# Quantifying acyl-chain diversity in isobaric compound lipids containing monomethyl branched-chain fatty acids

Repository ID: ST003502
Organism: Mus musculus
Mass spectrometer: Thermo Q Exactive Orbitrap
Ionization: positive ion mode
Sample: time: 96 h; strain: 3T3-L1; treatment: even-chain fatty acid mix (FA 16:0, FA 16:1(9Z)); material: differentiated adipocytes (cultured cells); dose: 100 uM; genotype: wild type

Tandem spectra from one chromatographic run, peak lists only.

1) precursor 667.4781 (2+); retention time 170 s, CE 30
92.010 → 23
101.060 → 27
101.096 → 43
103.075 → 71
109.555 → 6
109.597 → 6
115.112 → 16
117.091 → 15
120.900 → 8
129.090 → 23
131.107 → 12
133.086 → 100
145.122 → 51
147.102 → 56
147.443 → 7
148.104 → 8
159.138 → 65
161.116 → 10
177.112 → 30
178.643 → 8
189.148 → 12
191.127 → 37
203.164 → 21
205.012 → 7
205.143 → 19
258.233 → 7
771.700 → 9

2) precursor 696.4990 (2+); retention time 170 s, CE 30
101.060 → 38
101.096 → 35
103.075 → 73
115.075 → 11
115.111 → 10
117.090 → 20
129.091 → 15
131.107 → 25
133.085 → 100
145.122 → 56
147.101 → 53
159.137 → 67
161.117 → 11
173.155 → 6
177.111 → 16
189.149 → 21
191.127 → 30
203.164 → 28
205.142 → 20
217.178 → 11
249.171 → 7
256.205 → 7
265.790 → 6
289.491 → 7
655.911 → 9
724.600 → 9

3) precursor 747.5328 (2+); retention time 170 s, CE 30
103.075 → 81
105.258 → 7
109.250 → 6
115.075 → 8
115.111 → 12
117.091 → 13
118.547 → 7
129.091 → 16
131.070 → 7
131.106 → 19
133.086 → 100
145.085 → 8
145.122 → 54
147.102 → 68
159.137 → 79
161.117 → 22
173.153 → 8
175.134 → 7
177.112 → 22
189.148 → 21
191.128 → 38
203.164 → 25
205.142 → 17
217.179 → 7
249.168 → 9
289.261 → 7
299.934 → 7
372.652 → 7
505.362 → 8
508.915 → 9
568.341 → 8
713.960 → 8
1022.592 → 8
1193.184 → 9

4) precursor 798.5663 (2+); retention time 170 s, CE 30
124.127 → 11
129.091 → 19
131.106 → 20
133.085 → 100
133.094 → 13
133.988 → 10
144.717 → 11
145.122 → 52
147.101 → 59
149.329 → 9
159.138 → 88
161.116 → 22
165.036 → 13
177.112 → 48
182.879 → 11
189.148 → 16
189.674 → 12
191.127 → 41
203.164 → 35
205.143 → 29
206.316 → 13
226.560 → 13
227.868 → 13
246.327 → 13
257.479 → 13
285.162 → 16
367.983 → 15
461.536 → 15
480.433 → 19

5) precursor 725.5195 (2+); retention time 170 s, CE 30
101.060 → 36
101.096 → 40
103.075 → 60
105.795 → 8
129.090 → 14
131.106 → 18
133.085 → 100
138.683 → 8
142.668 → 9
145.122 → 51
147.101 → 56
159.138 → 60
161.116 → 18
177.112 → 18
189.148 → 22
191.127 → 23
198.133 → 7
203.164 → 23
205.142 → 18
280.407 → 10
308.673 → 10
308.885 → 8
518.179 → 10
595.635 → 10
1231.472 → 11

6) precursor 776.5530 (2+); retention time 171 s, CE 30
115.111 → 13
117.090 → 9
120.659 → 9
129.090 → 16
131.106 → 32
133.086 → 100
145.085 → 10
145.122 → 53
147.100 → 60
150.045 → 9
153.772 → 10
159.137 → 73
161.117 → 25
173.117 → 11
173.149 → 13
177.111 → 26
191.127 → 30
203.163 → 46
205.143 → 22
210.461 → 11
217.179 → 13
246.108 → 16
249.168 → 19
303.848 → 12
355.429 → 16
382.605 → 13
389.283 → 13
531.656 → 15
1293.360 → 19

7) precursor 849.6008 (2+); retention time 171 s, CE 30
117.090 → 18
129.090 → 14
131.106 → 36
133.086 → 100
145.121 → 52
147.101 → 82
159.137 → 85
177.112 → 26
180.358 → 18
191.126 → 24
203.165 → 35
205.143 → 31
214.971 → 19
217.606 → 21
222.527 → 19
230.799 → 18
305.416 → 22
310.242 → 23
321.221 → 21
329.371 → 21
371.523 → 21
419.979 → 22
459.947 → 23
518.085 → 24
588.765 → 23
655.793 → 25
989.580 → 27

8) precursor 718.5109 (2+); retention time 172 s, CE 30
101.060 → 44
101.096 → 29
103.075 → 84
106.421 → 8
109.459 → 7
115.111 → 21
115.433 → 7
117.091 → 24
119.550 → 7
120.972 → 8
129.090 → 20
131.107 → 23
133.057 → 7
133.086 → 100
137.024 → 6
145.122 → 41
147.102 → 55
159.138 → 64
161.117 → 24
173.153 → 8
177.112 → 25
189.147 → 10
191.128 → 36
203.164 → 16
205.144 → 16
234.671 → 7
235.153 → 11
249.167 → 12
285.988 → 8
355.646 → 8
381.245 → 10
876.753 → 10

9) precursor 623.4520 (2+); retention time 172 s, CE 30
87.044 → 10
87.081 → 7
89.059 → 100
92.009 → 19
101.059 → 20
101.096 → 27
103.075 → 40
117.091 → 8
129.090 → 7
130.818 → 5
131.107 → 6
133.086 → 41
138.174 → 5
145.122 → 25
147.101 → 25
159.138 → 36
161.117 → 10
166.658 → 5
177.112 → 15
191.128 → 13
203.164 → 15
205.143 → 12
268.114 → 5
311.770 → 5
464.627 → 6
569.433 → 5
785.851 → 6
1089.504 → 6

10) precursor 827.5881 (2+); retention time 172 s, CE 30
129.090 → 14
133.085 → 100
144.068 → 17
145.122 → 54
147.101 → 66
159.137 → 89
161.117 → 34
177.112 → 25
191.126 → 33
196.715 → 19
203.164 → 36
214.267 → 20
215.100 → 20
415.846 → 25
501.081 → 26
593.098 → 27
695.943 → 30
1115.781 → 30
1264.905 → 27
1313.844 → 30

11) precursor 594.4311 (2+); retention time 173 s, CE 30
82.568 → 4
87.044 → 16
87.080 → 6
89.060 → 100
92.006 → 5
92.011 → 15
101.060 → 19
101.096 → 22
101.762 → 5
103.075 → 40
115.111 → 9
117.091 → 10
131.107 → 11
133.085 → 39
145.122 → 23
147.102 → 26
159.138 → 26
161.117 → 8
172.443 → 5
173.153 → 5
177.112 → 12
177.126 → 5
191.127 → 8
205.143 → 10
289.382 → 5
432.266 → 5
827.730 → 6
1110.326 → 6

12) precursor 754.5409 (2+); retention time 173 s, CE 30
106.800 → 13
117.090 → 14
129.090 → 17
131.107 → 27
133.085 → 100
145.122 → 56
147.101 → 56
159.138 → 99
161.116 → 29
177.112 → 27
183.337 → 13
191.127 → 37
200.600 → 12
203.164 → 40
205.143 → 16
209.788 → 15
573.751 → 15
583.866 → 16
814.859 → 18
1021.510 → 20
1265.344 → 20

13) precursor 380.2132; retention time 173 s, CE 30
60.081 → 3
88.112 → 2
102.127 → 100
279.093 → 12

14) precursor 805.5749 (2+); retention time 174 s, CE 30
114.772 → 15
116.413 → 22
133.085 → 100
143.094 → 20
143.687 → 21
145.122 → 63
146.035 → 20
146.133 → 19
147.100 → 99
147.111 → 25
159.137 → 74
161.118 → 35
177.111 → 23
191.127 → 35
203.163 → 67
271.600 → 32
303.333 → 27

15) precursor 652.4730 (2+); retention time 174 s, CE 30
92.009 → 60
100.714 → 15
101.060 → 37
101.096 → 59
103.075 → 95
115.111 → 36
117.091 → 22
121.093 → 16
129.091 → 16
131.107 → 52
133.085 → 100
144.109 → 17
145.122 → 51
147.102 → 63
159.137 → 90
171.257 → 17
177.111 → 39
189.149 → 19
191.127 → 38
196.307 → 16
203.164 → 34
205.143 → 31
217.179 → 23
581.495 → 18
605.056 → 17
643.916 → 17
694.886 → 23

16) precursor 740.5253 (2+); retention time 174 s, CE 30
103.075 → 87
115.112 → 25
131.106 → 23
133.085 → 100
145.122 → 47
147.102 → 61
159.138 → 43
174.115 → 21
191.127 → 28
314.668 → 20
482.358 → 23
781.450 → 22
1128.926 → 28
1155.372 → 26

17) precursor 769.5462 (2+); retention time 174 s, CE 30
112.889 → 19
133.085 → 100
137.433 → 25
145.122 → 33
145.400 → 24
147.102 → 45
159.138 → 57
161.116 → 24
168.202 → 25
173.153 → 24
177.112 → 26
191.127 → 52
203.163 → 27
254.035 → 25
333.181 → 29
484.629 → 26
558.023 → 25
951.518 → 29
1256.626 → 28
1415.101 → 33

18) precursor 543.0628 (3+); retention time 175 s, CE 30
115.110 → 10
131.105 → 16
133.086 → 100
145.121 → 52
147.100 → 76
147.109 → 10
148.104 → 14
150.757 → 13
158.045 → 12
159.137 → 59
161.116 → 32
177.111 → 29
189.147 → 15
191.127 → 53
203.164 → 32
205.142 → 21
214.622 → 14
217.180 → 16
263.601 → 16
272.251 → 16
306.561 → 17
422.876 → 22
481.664 → 21
532.457 → 21
677.581 → 19
710.767 → 21
715.684 → 20

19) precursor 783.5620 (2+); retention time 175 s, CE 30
108.516 → 25
129.089 → 27
131.106 → 51
132.133 → 23
133.085 → 100
144.592 → 26
145.122 → 74
146.812 → 26
147.101 → 80
149.109 → 25
159.138 → 87
161.116 → 46
191.126 → 54
192.131 → 33
203.163 → 58
215.046 → 31
215.065 → 33
235.840 → 33
239.394 → 34
355.226 → 44
696.967 → 57

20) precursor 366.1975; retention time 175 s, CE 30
88.112 → 100
219.056 → 1
279.093 → 43

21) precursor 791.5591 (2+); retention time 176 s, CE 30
117.090 → 36
131.105 → 35
133.085 → 100
145.122 → 57
147.100 → 46
148.413 → 26
159.137 → 97
174.136 → 28
191.128 → 40
232.686 → 45
255.691 → 35
263.704 → 37
271.880 → 32
305.739 → 36
334.007 → 39
707.485 → 50
976.286 → 55
1087.331 → 49
1167.153 → 57

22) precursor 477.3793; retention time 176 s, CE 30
60.081 → 3
102.127 → 100
209.117 → 1

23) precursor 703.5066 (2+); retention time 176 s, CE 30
101.060 → 39
101.096 → 31
103.075 → 100
108.683 → 10
110.757 → 10
115.111 → 13
117.091 → 14
120.968 → 12
131.107 → 26
133.086 → 68
145.122 → 39
147.101 → 51
159.138 → 68
161.118 → 13
173.153 → 12
177.089 → 19
177.112 → 30
191.127 → 27
203.164 → 16
205.144 → 15
207.099 → 17
208.077 → 11
215.076 → 10
318.882 → 12
354.455 → 14
365.452 → 12
416.316 → 11
436.779 → 13
662.014 → 13
1222.358 → 13

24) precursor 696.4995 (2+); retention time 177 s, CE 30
101.059 → 25
101.096 → 62
103.075 → 91
115.111 → 25
117.091 → 33
121.290 → 21
129.091 → 22
131.106 → 33
133.086 → 100
145.122 → 36
147.101 → 53
159.138 → 57
177.112 → 28
189.113 → 32
191.126 → 47
205.144 → 29
217.179 → 23
219.756 → 25
339.442 → 27
444.406 → 22
511.627 → 24
542.933 → 24

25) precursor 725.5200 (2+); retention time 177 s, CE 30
101.060 → 45
103.075 → 100
107.799 → 21
115.111 → 22
115.451 → 20
115.739 → 21
131.106 → 21
133.086 → 81
141.261 → 21
145.122 → 34
147.102 → 43
159.138 → 59
161.116 → 30
173.154 → 22
191.128 → 25
205.143 → 23
275.643 → 22
388.557 → 20
861.890 → 26

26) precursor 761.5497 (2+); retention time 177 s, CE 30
111.317 → 41
127.536 → 37
133.086 → 72
143.857 → 43
145.122 → 55
147.101 → 100
159.138 → 88
184.073 → 61
191.128 → 49
203.164 → 75
205.142 → 70
252.539 → 44
302.068 → 48
326.488 → 51
385.813 → 46
1045.816 → 49

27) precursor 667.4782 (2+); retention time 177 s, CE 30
92.010 → 23
101.096 → 48
103.075 → 58
112.722 → 22
133.085 → 100
143.666 → 26
145.123 → 24
147.102 → 39
159.137 → 52
170.158 → 27
173.152 → 25
191.127 → 32
216.109 → 25
318.493 → 29
337.714 → 24
600.871 → 26
1141.715 → 27

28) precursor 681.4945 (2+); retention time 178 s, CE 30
100.696 → 19
101.060 → 30
101.096 → 42
103.075 → 100
108.102 → 21
115.111 → 50
117.091 → 32
131.107 → 32
133.085 → 82
145.122 → 48
147.101 → 70
159.138 → 87
184.074 → 36
191.127 → 22
203.164 → 26
205.144 → 23
214.957 → 20
411.362 → 20
695.264 → 22
938.097 → 23
1113.171 → 25

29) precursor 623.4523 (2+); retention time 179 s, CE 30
89.060 → 100
92.010 → 22
92.293 → 11
95.105 → 12
101.059 → 18
101.096 → 20
103.075 → 56
114.828 → 14
115.111 → 17
131.106 → 12
133.085 → 63
147.102 → 26
159.137 → 40
173.154 → 15
177.110 → 13
189.148 → 12
203.165 → 15
270.815 → 13
323.064 → 13
355.538 → 14
403.201 → 14
575.920 → 14
636.174 → 13
710.589 → 14
739.316 → 15
822.262 → 17

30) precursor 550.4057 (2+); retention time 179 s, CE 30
87.044 → 14
88.791 → 9
89.059 → 100
92.007 → 17
92.011 → 17
97.489 → 9
101.059 → 12
101.096 → 27
103.075 → 60
104.077 → 13
115.111 → 13
133.085 → 36
145.122 → 23
147.101 → 26
159.138 → 41
182.057 → 13
226.461 → 12
246.696 → 12
287.584 → 12
369.182 → 17
393.088 → 13
393.565 → 12
494.171 → 13
619.477 → 14
865.558 → 14
1088.422 → 16

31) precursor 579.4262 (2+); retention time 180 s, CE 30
80.583 → 17
89.060 → 100
92.009 → 43
99.134 → 16
101.096 → 39
103.075 → 64
133.086 → 32
145.121 → 27
147.101 → 36
159.138 → 45
174.048 → 16
191.128 → 21
203.164 → 28
212.209 → 16
249.509 → 18
614.277 → 20
742.749 → 18

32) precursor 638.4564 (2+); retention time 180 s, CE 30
89.060 → 100
93.443 → 15
101.097 → 17
103.075 → 55
133.085 → 31
145.122 → 28
147.101 → 26
159.138 → 40
191.126 → 20
336.101 → 16
894.701 → 20

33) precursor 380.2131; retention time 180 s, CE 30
60.081 → 3
88.112 → 2
102.127 → 100
279.093 → 13

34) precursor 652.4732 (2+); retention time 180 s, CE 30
92.010 → 28
101.060 → 56
101.096 → 35
103.075 → 100
117.091 → 26
131.107 → 29
133.085 → 75
147.101 → 52
159.137 → 69
177.111 → 28
455.954 → 23
592.470 → 25
917.635 → 29
1107.903 → 29

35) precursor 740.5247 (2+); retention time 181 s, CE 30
103.075 → 66
126.743 → 29
133.085 → 100
145.121 → 58
147.101 → 69
159.138 → 64
173.021 → 30
298.354 → 32
305.827 → 33
484.162 → 35
518.098 → 36
521.057 → 40
609.543 → 34
932.666 → 41
1086.296 → 45
1130.791 → 42

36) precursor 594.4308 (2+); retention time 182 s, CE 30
87.045 → 17
88.638 → 14
89.059 → 100
92.010 → 24
101.060 → 22
103.075 → 41
115.112 → 17
133.086 → 43
145.123 → 29
147.102 → 19
159.138 → 29
177.112 → 16
221.351 → 15
344.434 → 14
942.827 → 17
948.802 → 16
954.969 → 16
1161.130 → 19
1188.506 → 16

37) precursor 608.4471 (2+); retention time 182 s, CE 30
89.059 → 100
92.010 → 68
101.060 → 18
101.096 → 18
103.075 → 50
117.092 → 17
124.052 → 16
133.087 → 22
145.122 → 21
147.102 → 47
159.139 → 54
184.665 → 18
203.161 → 21
203.276 → 18
244.655 → 20
307.536 → 21
402.237 → 18
424.707 → 20
600.812 → 22
619.408 → 20
626.675 → 21
742.045 → 20
805.570 → 22

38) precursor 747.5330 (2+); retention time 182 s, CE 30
103.076 → 76
112.100 → 32
121.518 → 39
123.271 → 35
127.917 → 33
133.086 → 100
137.331 → 36
144.253 → 45
159.137 → 51
191.128 → 50
194.662 → 38
244.947 → 45
407.233 → 42
412.509 → 46
438.470 → 52
625.402 → 38
952.965 → 42
963.662 → 48
1086.217 → 55
1115.502 → 46

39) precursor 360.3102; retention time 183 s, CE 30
92.009 → 100
115.075 → 93
116.062 → 26
128.085 → 25
135.117 → 53
177.088 → 62

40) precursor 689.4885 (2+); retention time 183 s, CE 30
101.060 → 32
101.096 → 27
103.075 → 83
115.112 → 17
117.091 → 14
119.245 → 15
131.106 → 26
133.085 → 100
141.919 → 14
145.122 → 52
147.102 → 39
147.842 → 16
154.424 → 17
159.138 → 19
177.089 → 20
177.111 → 24
191.126 → 33
203.165 → 24
254.271 → 17
337.162 → 16
581.851 → 17
582.385 → 19
1082.169 → 18
1375.462 → 20
